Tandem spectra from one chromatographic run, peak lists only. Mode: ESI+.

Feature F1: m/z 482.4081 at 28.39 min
strong (>30%): 283.173
medium (5-30%): 465.378 284.172 466.373 480.344 133.084

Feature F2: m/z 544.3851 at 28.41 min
strong (>30%): 291.229 542.463 109.080 503.345 524.413 526.411 541.380 336.299 509.354 293.189 265.022 527.419 369.287 508.344 273.230 292.247 529.365 397.329 413.378 491.406 527.718 528.341

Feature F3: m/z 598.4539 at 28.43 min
strong (>30%): 255.229 581.421 598.449
medium (5-30%): 256.235 582.419 387.308 565.500 583.416
weak (<5%): 596.366 105.069

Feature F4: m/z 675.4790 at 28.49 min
strong (>30%): 285.279 329.305 309.187 666.963 133.084 305.748 327.769 265.162 117.089 353.213 397.246 673.488 295.690 330.304 412.286 667.469 563.508 349.775 430.286
medium (5-30%): 282.189 350.259 326.221

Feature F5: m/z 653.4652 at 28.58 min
strong (>30%): 285.281 329.303 309.193 353.221 305.742 397.246 133.085 441.269 349.773 295.691 355.263 651.434 449.287 265.149 327.759
medium (5-30%): 636.459 644.942 287.173 538.352 485.295 645.452 283.177

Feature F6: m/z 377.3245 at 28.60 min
strong (>30%): 105.054 323.282 359.307 341.280 375.216 360.324 286.080 295.203 332.277 325.243 290.158 106.081 317.179 98.081 124.059 251.058 125.051 115.049 275.240 327.841 340.271 297.237

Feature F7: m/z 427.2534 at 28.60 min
strong (>30%): 295.220 425.294 391.357 425.216 277.221 301.136 315.119
medium (5-30%): 365.177 424.320 373.324 296.230 316.110 407.268 111.112 375.344 392.354 365.351 149.025 285.240 347.318 411.337 278.236

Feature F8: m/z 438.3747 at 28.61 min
strong (>30%): 421.353 133.084
medium (5-30%): 422.362 436.309 405.310 283.234 363.306 377.312 423.323 107.081 239.147 109.097 329.294 375.300 391.307
weak (<5%): 112.037 89.057 346.266 105.057 98.099 163.128 356.281

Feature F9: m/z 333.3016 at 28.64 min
strong (>30%): 331.232 106.062 122.101 263.155 108.069 95.045 105.068 91.042 285.256 151.075 255.206 289.138 315.237 305.264 123.071 277.183 272.115 315.891 94.004 300.219
medium (5-30%): 133.088 316.282

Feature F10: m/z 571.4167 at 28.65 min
strong (>30%): 371.230 372.226 553.419 117.086 327.207
medium (5-30%): 384.294 349.257 291.218 407.288 299.265 393.296 383.304 569.351 554.421 309.199 367.240 285.237 408.292 555.423 568.607 283.189 405.382

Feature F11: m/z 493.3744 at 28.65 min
strong (>30%): 491.345 301.140 105.066 255.238
medium (5-30%): 329.267 361.281 397.328 474.382 475.262 271.219 316.198 350.278 460.335 475.372 455.288 289.243 327.213 368.047 459.369 401.215 302.249 448.292

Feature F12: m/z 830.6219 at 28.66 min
strong (>30%): 830.628
medium (5-30%): 815.628 814.601 331.245 813.583 433.308 429.289 367.249 447.327 440.297 297.731 390.271 303.180 270.790 424.326 465.337 566.440 99.078 425.228 435.320 423.293 567.519

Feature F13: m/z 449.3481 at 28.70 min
strong (>30%): 449.346 447.314 255.228
medium (5-30%): 415.323 256.242 277.197 413.319 109.134 319.008 311.254 412.318 414.332 384.297 432.345 316.224 357.263 95.084 296.283 366.298 107.084 339.280 430.248

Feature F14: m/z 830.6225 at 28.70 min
strong (>30%): 830.628
medium (5-30%): 814.625 426.340 815.532 331.242 384.216 349.268 291.201 421.275 121.092 347.180 423.296 454.477 502.294 813.570 459.303 467.279 389.228 697.409
weak (<5%): 449.265 158.129 273.232

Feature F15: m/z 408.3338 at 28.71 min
strong (>30%): 105.066
medium (5-30%): 391.321 117.087 103.049 406.339 393.338 392.322 287.258 295.257 347.312 111.104 149.018 122.101 127.133 297.247 378.264 120.039 288.249 336.159 357.319
weak (<5%): 88.040 122.003

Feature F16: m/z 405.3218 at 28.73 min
strong (>30%): 255.227 256.239 389.304 95.081 351.324 269.196 403.306 305.256 105.064 329.250 402.309
medium (5-30%): 349.292 274.149 107.063 111.024 324.117 369.385 367.283 366.298 370.295 125.137 387.282

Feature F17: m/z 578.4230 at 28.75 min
strong (>30%): 578.414
weak (<5%): 101.056 576.493 303.139 575.428 414.387 339.323 313.282 136.053 356.270 333.224 541.400 273.188 441.355 576.226 413.389 294.145 377.278 281.247 324.208 283.171 391.247

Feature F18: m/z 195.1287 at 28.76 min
strong (>30%): 106.070 105.069
medium (5-30%): 103.052 104.052 123.100 122.093 102.064 107.050 98.059
weak (<5%): 110.927

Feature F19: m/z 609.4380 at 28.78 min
strong (>30%): 355.066 329.302 309.189 285.279
medium (5-30%): 356.069 353.218 327.198 397.241 441.270 133.084 607.395 283.174 327.760 479.391 286.268 606.410 285.005 592.412 494.300 357.063 265.168 299.067

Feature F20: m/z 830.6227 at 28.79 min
strong (>30%): 830.620
medium (5-30%): 814.599 331.236 270.729 423.300 332.237
weak (<5%): 273.209 813.576 350.256 408.302 389.283 397.296 523.376 291.242 796.536 366.272 157.120 475.333 560.307 300.334 503.282 407.296

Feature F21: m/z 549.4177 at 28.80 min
strong (>30%): 291.219 117.090 407.275 547.379 349.275 523.378 292.220 408.306
medium (5-30%): 350.255 483.349 343.186 105.067 298.348 467.348 309.218 424.318 299.258 95.080 465.353 463.339 540.398 507.253

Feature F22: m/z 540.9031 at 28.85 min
strong (>30%): 538.586 523.393 539.377
medium (5-30%): 331.272 433.328 525.396 273.242 387.329 415.328 327.195 521.507 539.210 507.367 538.801 315.283 383.307 351.295 454.325 505.378 522.383 349.270 389.316

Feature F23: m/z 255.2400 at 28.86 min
strong (>30%): 102.098 99.008 116.082
medium (5-30%): 95.089 88.080

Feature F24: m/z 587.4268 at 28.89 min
strong (>30%): 285.275 329.307 397.239 353.217 133.086 371.232 398.243 309.210 327.205 585.477
medium (5-30%): 283.176 435.367 286.274 573.367 441.263 584.456 330.303 375.309 479.376 299.254 265.170 267.186

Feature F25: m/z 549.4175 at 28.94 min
strong (>30%): 117.090 291.212 407.303 349.263 465.331
medium (5-30%): 547.370 367.260 425.309 292.225 350.268 293.253 483.345 408.295 541.396 175.137 546.470 115.076 285.241 540.410 411.297 309.215 542.400

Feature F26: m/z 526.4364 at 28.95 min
strong (>30%): 327.201 509.399
medium (5-30%): 510.404 315.295 328.209 271.260 283.183 524.575 105.062 465.378 421.346
weak (<5%): 523.524 524.438 333.253

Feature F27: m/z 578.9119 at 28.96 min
strong (>30%): 101.052 577.374 501.367 415.329
medium (5-30%): 414.309 576.510 355.264 562.430 105.072 109.104 425.330 479.396 563.489 267.107 369.309 487.446 501.496 544.406 341.266 107.079 299.344 377.319

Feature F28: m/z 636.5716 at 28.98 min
strong (>30%): 636.569 380.331
medium (5-30%): 381.332
weak (<5%): 382.337 98.093 633.462

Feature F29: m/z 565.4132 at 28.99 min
strong (>30%): 355.266 312.321 298.347 265.161 356.268 563.430 562.556 281.292 285.268
medium (5-30%): 373.278 357.144 309.179 330.301 133.085 357.264 283.165 329.303 282.291 397.260 310.326 435.369 547.341

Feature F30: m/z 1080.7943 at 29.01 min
strong (>30%): 1080.796
weak (<5%): 117.091 639.487 291.209 480.312 1078.709 408.298 362.218 423.342 545.379 1064.758 640.452 441.271 752.407 1063.741 115.089 291.282 581.374 407.301 475.481 385.265 101.058

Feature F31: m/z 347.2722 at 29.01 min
strong (>30%): 105.029 123.043
medium (5-30%): 275.278 293.276 313.305 330.177 107.076 291.124 333.320 321.181 294.305 331.183 303.114 327.223 305.152 329.238 330.322 299.256 106.046 331.296 275.084 328.234

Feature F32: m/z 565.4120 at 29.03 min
strong (>30%): 133.084 329.299 285.275 353.220 309.198 397.231 355.256 265.163 503.311 415.246 330.312 286.282 312.325 311.202
medium (5-30%): 547.343 563.505 327.200 356.272 298.348 459.279 354.221 441.275

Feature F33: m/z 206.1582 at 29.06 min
strong (>30%): 105.067 103.051
medium (5-30%): 106.071 122.092

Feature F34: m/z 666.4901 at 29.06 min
strong (>30%): 664.580 407.301 349.253 117.090 551.504 523.387 663.581 95.077 663.439 369.229 474.337 465.350 376.320 313.362 91.048
medium (5-30%): 499.350 558.388 107.080 313.116 429.274 649.466 327.200

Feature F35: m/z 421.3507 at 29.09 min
strong (>30%): 419.339 126.034 149.021 359.302 99.024 133.080 366.328 105.064 296.241
medium (5-30%): 367.334 373.233 403.279 361.232 293.216 297.228 377.218 389.292 296.119 164.116 89.073 381.229 106.058

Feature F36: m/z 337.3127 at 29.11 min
strong (>30%): 335.220 319.226 107.061 285.221 283.229
medium (5-30%): 295.251 301.188 105.049 116.040 321.235 323.175 277.292 304.238 264.194 151.097 309.865 320.212 122.118 303.752 318.239 292.314 95.004

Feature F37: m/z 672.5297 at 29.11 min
strong (>30%): 672.526 473.299
medium (5-30%): 474.298 455.276 655.481 670.571 309.198 133.087 353.206 669.526 415.294 539.399 540.400 475.296 654.496 352.242 411.233 300.228 105.065 639.471 301.270 657.422

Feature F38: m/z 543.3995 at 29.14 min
strong (>30%): 329.302 133.087 309.186 353.219 285.274 273.242
medium (5-30%): 541.433 503.317 265.158 327.189 397.241 415.269 441.266 371.243 540.587 311.196 459.281 333.189 377.218 523.422 283.174 529.325

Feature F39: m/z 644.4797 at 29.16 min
strong (>30%): 642.496 644.477 291.224 641.563 407.301 349.270 117.077 367.257
medium (5-30%): 465.337 115.079 627.492 523.356 287.258 288.263 335.148 309.207 626.418 311.194 397.241 459.268 625.448 624.507

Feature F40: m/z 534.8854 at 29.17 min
strong (>30%): 532.455 95.084 281.249 305.107 473.384 299.266 431.264 517.397 421.265 402.393 347.297 101.053 313.270 112.079 520.469 417.331 291.142 373.117 432.376 516.466 493.464 106.068

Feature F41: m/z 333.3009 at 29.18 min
strong (>30%): 106.062 287.232 317.167 315.167 141.155 105.087 123.116 331.210 89.049 275.225 317.274 109.084 285.221 316.198 314.204 249.098 117.071
medium (5-30%): 95.064 322.350 331.019 293.738 314.906

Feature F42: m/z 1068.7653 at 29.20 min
strong (>30%): 1068.758
medium (5-30%): 133.090 598.408 1051.741
weak (<5%): 117.082 473.335 596.333 141.846 359.033 599.440 285.284 920.588 113.083 375.123 89.054 975.070 353.230 354.353 619.382 459.293 818.571 1032.645

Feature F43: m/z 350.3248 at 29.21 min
strong (>30%): 333.299
medium (5-30%): 334.305 151.095 133.085 89.055
weak (<5%): 271.259

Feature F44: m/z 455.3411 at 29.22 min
strong (>30%): 455.337 101.068 453.339 279.236 418.336 105.067 421.331 404.326 280.219 299.251
medium (5-30%): 377.346 437.290 327.204 102.070 403.319 419.345 417.291 439.342 304.858 391.333 317.031 411.182

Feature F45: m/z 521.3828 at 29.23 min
strong (>30%): 519.354 285.272 521.377 503.322 309.186 353.219 329.304 397.242 459.309 133.085 354.217 117.090 415.246
medium (5-30%): 369.370 518.442 407.225 311.359 327.200 107.083 441.267 371.224 377.217

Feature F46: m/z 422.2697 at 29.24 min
strong (>30%): 422.271
medium (5-30%): 127.111 126.036
weak (<5%): 99.022 98.002 144.049 420.285 389.301 296.128 405.374 149.025 113.025

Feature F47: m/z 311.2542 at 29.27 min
strong (>30%): 311.255
medium (5-30%): 107.096
weak (<5%): 291.221 297.261 255.131 94.070 125.104 296.243 298.042 309.141 95.022 268.270 309.709 109.089 285.992 129.848 225.826

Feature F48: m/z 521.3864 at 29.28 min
strong (>30%): 133.083 309.193 503.296 329.295 353.218 285.278 397.246 519.384 283.171 459.274 117.088
medium (5-30%): 311.215 286.287 371.235 311.331 503.443 351.214 504.307 441.255 327.205 415.247 406.249

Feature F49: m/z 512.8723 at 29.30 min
strong (>30%): 511.326 510.547 376.316 477.375 326.299 327.195 510.337 495.339 441.344 283.174
medium (5-30%): 357.173 321.278 332.218 101.049 479.364 478.301 107.080 277.210 494.387 359.207 417.321 475.348

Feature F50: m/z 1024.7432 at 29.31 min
strong (>30%): 1024.736
medium (5-30%): 133.080
weak (<5%): 1007.718 1008.750 111.110 283.168 275.211 446.151 558.409 410.330 127.143 374.138 441.263 493.239 102.049 103.041 331.212 351.218 109.129 267.985 424.115 530.347

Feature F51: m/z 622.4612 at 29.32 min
strong (>30%): 291.210 349.263 311.259 117.085 619.471 620.542 407.296
medium (5-30%): 281.236 620.405 523.421 350.252 292.222 607.466 415.314 349.392 433.311 408.300 424.346 429.279 295.222 353.270 321.216

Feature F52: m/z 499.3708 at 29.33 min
strong (>30%): 371.238 459.286 315.180 497.320 287.259 105.062 313.266 283.188 443.343 288.251 353.223 309.181 109.108 285.278 321.256 445.355 117.096 311.250 461.296 482.263 453.357 329.316

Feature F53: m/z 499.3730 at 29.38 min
strong (>30%): 133.083 459.275 353.219 285.272 309.190 287.257 283.181
medium (5-30%): 371.230 315.191 497.338 288.255 415.247 461.318 330.317 131.087 377.229 427.314 286.268 397.245 105.076 441.299 435.337

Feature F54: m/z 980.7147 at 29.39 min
strong (>30%): 980.708
medium (5-30%): 964.680 133.082 117.087 963.665 485.322
weak (<5%): 965.667 134.093 283.267 397.250 966.380 479.352 343.214 403.247 581.368 311.225 454.300 868.583 889.125 355.080 633.541 738.768

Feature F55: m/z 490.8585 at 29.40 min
strong (>30%): 489.327 455.340 105.070 299.268 316.192
medium (5-30%): 488.337 301.125 339.268 471.313 300.259 353.250 472.180 357.142 427.337 354.285 475.315 417.314 457.342 133.098 423.304 348.233 473.316

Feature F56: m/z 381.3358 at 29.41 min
strong (>30%): 105.066
medium (5-30%): 363.320 345.321 122.092 335.316
weak (<5%): 295.213 379.307 107.072 106.066 364.336

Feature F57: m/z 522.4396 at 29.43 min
strong (>30%): 145.120 520.357 489.371
medium (5-30%): 503.447 369.361 505.406 267.261 289.231 519.383 507.353 506.410 421.313 507.474 327.222 479.318 291.254 313.298 415.367 317.218 443.417 133.090 268.275

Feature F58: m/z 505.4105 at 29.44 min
strong (>30%): 343.213 369.295 503.358
medium (5-30%): 344.201 467.351 443.383 502.390 489.329 465.322 471.378 370.302 107.076 449.320 266.208 313.271 486.272 445.372 489.484 469.359 488.357 420.220 373.398

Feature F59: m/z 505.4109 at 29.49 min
strong (>30%): 343.213 369.291 344.215
medium (5-30%): 503.362 370.301 105.073 346.229 502.404 469.336 445.316 110.049 299.259 345.223 368.288 471.312 470.357 355.261 427.321 97.060 100.077 488.328
weak (<5%): 110.093

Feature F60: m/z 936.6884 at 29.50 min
strong (>30%): 921.651 936.682
medium (5-30%): 354.341 920.618 346.080 117.092 286.266 590.651 724.445 922.705 301.705 342.247 337.131 370.212 543.398 513.321 529.323 373.311 486.305 575.424 361.194 481.323

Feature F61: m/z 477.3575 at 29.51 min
strong (>30%): 313.264 441.314 475.340 459.277 309.196 133.084 353.194 267.271 442.316 339.271 314.285
medium (5-30%): 109.098 457.336 415.247 121.058 318.222 283.169 321.264 89.048 371.234 397.245 341.275

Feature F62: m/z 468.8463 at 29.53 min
strong (>30%): 467.323 299.265 466.359 466.525 107.080
medium (5-30%): 417.351 283.181 433.345 453.367 450.331 451.373 407.379 375.344 415.319 435.333 393.289 452.361 109.086 379.226 431.315 448.338 337.240

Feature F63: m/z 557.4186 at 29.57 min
strong (>30%): 539.397 540.425 554.430 555.400 371.232 411.350
medium (5-30%): 273.143 341.190 342.179 412.332 537.391 542.438 291.158 413.340 105.073 529.439 539.619 109.097 295.160 295.248 428.375 133.094

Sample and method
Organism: Niallia circulans
Instrument: micrOTOF-Q II
Preparation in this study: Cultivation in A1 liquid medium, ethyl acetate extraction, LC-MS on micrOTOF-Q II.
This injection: material: culture extract; medium: A1 liquid medium; extract: ethyl acetate
Project: Dataset Creation from GNPS Molcular Networking - LOTE03
